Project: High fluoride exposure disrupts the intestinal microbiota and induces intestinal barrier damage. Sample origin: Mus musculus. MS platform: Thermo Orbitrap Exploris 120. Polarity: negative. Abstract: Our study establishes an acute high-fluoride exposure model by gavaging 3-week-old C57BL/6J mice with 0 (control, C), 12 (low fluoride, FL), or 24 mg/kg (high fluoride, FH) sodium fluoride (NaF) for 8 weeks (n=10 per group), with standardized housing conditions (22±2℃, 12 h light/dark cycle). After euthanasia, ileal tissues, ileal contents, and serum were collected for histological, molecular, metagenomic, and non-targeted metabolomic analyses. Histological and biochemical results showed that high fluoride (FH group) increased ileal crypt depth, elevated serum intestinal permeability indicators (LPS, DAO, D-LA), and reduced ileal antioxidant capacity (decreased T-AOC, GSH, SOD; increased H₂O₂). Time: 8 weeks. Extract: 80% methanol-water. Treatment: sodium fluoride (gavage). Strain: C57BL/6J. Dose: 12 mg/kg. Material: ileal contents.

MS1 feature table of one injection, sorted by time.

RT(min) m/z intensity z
5.67 557.319 4.1e5 1
5.68 480.308 1.5e6 1
5.68 610.265 4.6e5 1
5.68 960.635 3.7e5 1
5.68 740.179 3.4e5 1
5.68 469.295 2.3e6 1
5.68 239.067 4.7e5 -
5.69 414.126 8.3e5 1
5.69 712.185 4.3e5 1
5.69 488.247 2.0e6 1
5.69 395.152 1.9e6 1
5.69 331.204 8.8e5 1
5.69 363.214 6.0e5 -
5.69 378.149 4.4e5 -
5.69 443.155 3.8e5 -
5.70 436.317 4.6e5 1
5.70 540.286 3.7e5 -
5.70 588.171 3.4e5 1
5.70 593.478 4.9e5 1
5.70 738.505 4.0e5 -
5.71 355.259 2.0e6 1
5.71 455.184 5.1e5 1
5.72 471.311 9.5e5 1
5.72 442.295 6.2e5 1
5.72 583.326 5.5e5 1
5.73 465.272 6.4e5 1
5.73 575.227 6.1e5 1
5.73 699.380 4.2e5 1
5.74 529.221 2.8e6 1
5.74 483.311 1.4e6 1
5.74 407.189 6.8e5 -
5.74 363.253 3.8e5 -
5.74 436.191 3.6e5 1
5.74 519.310 4.3e5 -
5.74 290.853 3.7e5 -
5.74 426.163 3.4e5 -
5.75 667.493 5.3e5 1
5.75 675.519 6.5e5 1
5.75 316.778 6.3e5 -
5.75 373.044 3.2e5 1
5.76 218.852 3.6e5 -
5.77 91.004 2.3e6 -
5.77 501.321 1.2e6 1
5.77 327.196 3.8e5 -
5.77 475.305 3.6e5 1
5.77 407.293 9.2e5 1
5.77 314.139 3.9e5 -
5.77 295.736 3.6e5 -
5.77 478.293 2.7e6 1
5.77 373.238 8.1e5 1
5.77 355.227 6.2e5 1
5.77 447.311 3.4e5 -
5.77 578.218 3.4e5 1
5.78 271.227 1.4e6 1
5.78 444.311 1.4e6 1
5.78 624.351 1.3e6 1
5.78 498.354 7.8e5 1
5.78 341.212 6.4e5 1
5.78 455.316 2.1e6 1
5.78 98.939 1.8e6 -
5.78 207.836 6.9e5 -
5.78 753.567 4.4e5 1
5.78 418.262 4.1e5 -
5.79 233.154 1.8e6 1
5.79 277.770 8.3e5 1
5.79 462.078 7.8e5 1
5.79 522.392 7.1e5 -
5.79 393.137 6.3e5 1
5.79 371.152 5.7e5 1
5.79 405.264 5.6e5 1
5.79 714.506 4.3e5 -
5.79 792.575 4.2e5 1
5.79 333.219 2.5e6 1
5.79 458.084 2.3e6 1
5.79 380.165 1.6e6 1
5.79 365.230 1.6e6 1
5.79 595.493 1.3e6 1
5.79 422.108 1.1e6 1
5.79 445.173 1.0e6 1
5.79 205.839 6.0e5 -
5.79 523.311 5.4e5 -
5.79 395.173 4.9e5 -
5.79 443.173 3.2e5 -
5.80 243.196 1.0e6 1
5.80 497.093 8.2e5 1
5.80 697.418 4.2e5 1
5.80 566.346 2.3e6 1
5.80 393.275 2.1e6 1
5.80 536.208 1.3e6 1
5.80 449.311 1.2e6 1
5.80 818.590 4.3e5 1
5.80 638.276 3.6e5 1
5.81 639.395 1.0e6 1
5.81 469.295 9.3e5 1
5.81 538.225 6.0e5 1
5.81 548.408 3.4e5 -
5.81 457.332 6.4e5 1
5.81 417.275 3.6e5 -
5.82 776.581 3.8e5 1
5.82 387.217 3.2e5 -
5.82 319.227 2.3e6 1
5.82 426.267 8.6e5 1
5.82 317.212 4.5e5 1
5.83 596.265 9.0e5 -
5.83 313.238 5.2e5 -
5.83 624.260 3.5e5 1
5.83 440.280 7.3e5 -
5.83 683.385 6.8e5 1
5.83 514.307 3.5e5 -
5.83 464.279 3.3e5 -
5.84 489.300 6.0e5 1
5.84 373.044 5.6e5 -
5.84 293.212 2.1e6 1
5.84 493.300 4.9e5 1
5.84 367.321 3.9e5 -
5.84 565.229 5.4e5 -
5.85 444.311 6.3e5 1
5.85 516.324 5.3e5 1
5.85 778.596 4.1e5 1
5.85 437.311 4.1e5 1
5.85 598.281 1.1e6 1
5.85 457.211 9.4e5 1
5.85 447.183 4.6e5 -
5.85 536.070 3.3e5 1
5.86 453.300 2.6e6 1
5.86 499.306 1.1e6 1
5.86 331.204 3.6e5 -
5.86 321.243 6.3e5 1
5.86 345.243 5.1e5 1
5.87 428.174 4.9e5 1
5.87 358.238 3.8e5 1
5.87 410.327 3.3e5 -
5.87 328.249 2.4e6 1
5.87 334.238 8.9e5 1
5.88 581.370 5.6e5 -
5.88 290.853 4.3e5 -
5.88 337.238 1.8e6 1
5.88 511.273 3.5e5 -
5.89 284.223 2.3e6 1
5.90 343.227 2.2e6 1
5.90 256.846 4.4e5 -
5.91 485.326 9.3e5 1
5.91 201.859 4.0e5 -
5.91 112.985 1.3e6 -
5.91 566.217 8.8e5 1
5.91 414.264 4.3e5 1
5.91 505.300 8.7e5 1
5.92 462.298 2.1e6 1
5.92 98.939 2.1e6 -
5.92 377.269 1.3e6 1
5.92 314.139 9.7e5 1
5.92 522.496 4.3e5 -
5.93 297.733 4.7e5 -
5.93 464.314 4.7e5 -
5.94 416.178 4.4e5 -
5.94 626.276 6.1e5 1
5.95 709.401 1.1e6 1
5.95 390.264 6.1e5 1
5.96 547.257 8.5e5 1
5.96 466.189 8.0e5 1
5.96 519.315 3.9e5 1
5.96 98.939 2.3e6 -
5.96 201.802 2.1e6 -
5.96 399.253 7.2e5 1
5.97 450.268 1.8e6 1
5.97 193.815 1.1e6 -
5.97 473.326 4.8e5 1
5.98 235.820 3.5e5 -
5.98 486.286 5.8e5 -
5.98 339.253 3.9e5 -
5.98 162.839 3.8e5 -
5.99 442.295 7.8e5 1
5.99 369.275 5.4e5 1
5.99 217.853 9.2e5 -
5.99 552.366 5.5e5 1
6.00 518.142 2.8e6 1
6.00 397.204 2.4e6 1
6.00 557.151 7.7e5 1
6.00 653.510 3.3e5 -
6.00 190.928 8.8e5 -
6.00 207.836 8.5e5 -
6.00 441.300 7.7e5 -
6.00 496.267 3.8e5 -
6.01 521.493 1.2e6 -
6.01 205.839 9.9e5 -
6.01 522.136 9.7e5 1
6.01 490.296 7.7e5 1
6.01 545.332 7.1e5 1
6.01 194.905 5.2e5 -
6.01 313.238 4.1e5 -
6.01 102.932 1.9e6 -
6.01 458.121 4.5e5 -
6.02 432.278 2.6e6 1
6.02 532.203 9.7e5 1
6.02 443.158 7.4e5 1
6.02 100.929 5.6e5 -
6.02 428.280 4.6e5 1
6.02 214.859 4.5e5 -
6.02 146.938 4.3e5 -
6.02 507.316 4.3e5 1
